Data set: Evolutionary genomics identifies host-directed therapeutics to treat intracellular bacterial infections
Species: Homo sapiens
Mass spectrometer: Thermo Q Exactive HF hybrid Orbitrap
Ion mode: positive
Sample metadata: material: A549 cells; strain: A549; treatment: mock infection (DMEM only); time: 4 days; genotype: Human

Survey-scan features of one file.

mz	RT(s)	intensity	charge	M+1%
130.9664	62	7.6e5	-	-
377.8290	62	7.2e5	-	-
304.9020	62	6.5e5	-	-
409.8202	62	6.2e5	-	-
182.9732	62	6.0e5	-	-
316.7969	62	5.9e5	-	-
466.7230	62	5.5e5	-	-
327.0078	62	4.9e5	-	-
313.9286	62	4.7e5	-	-
68.9936	62	4.1e5	-	-
71.9709	62	3.0e5	-	-
90.0080	62	3.0e5	-	-
147.9520	62	2.5e5	-	-
99.0799	62	2.2e5	-	-
244.8670	62	1.6e6	-	-
131.9298	62	9.7e5	-	-
88.5091	62	7.5e5	-	-
149.0233	62	5.6e5	-	-
98.9720	62	5.2e5	-	-
233.9147	62	4.1e5	-	-
143.9590	63	2.5e6	-	-
329.9179	63	2.5e6	-	-
184.1694	63	1.3e6	-	-
131.1066	63	1.1e6	-	-
145.9792	63	9.3e5	-	-
142.9911	63	8.6e5	-	-
146.9734	63	4.3e5	-	-
137.9875	63	4.1e5	-	-
141.9521	63	4.1e5	-	-
197.0008	63	3.8e5	-	-
147.9773	63	3.7e5	-	-
182.9391	63	3.5e5	-	-
183.0308	63	2.9e5	-	-
182.9697	63	2.2e5	-	-
127.9675	63	2.2e5	-	-
180.1594	63	1.0e6	-	-
115.0753	63	7.0e5	-	-
165.1021	63	5.9e5	-	-
107.0703	63	5.8e5	-	-
288.1803	63	4.9e5	-	-
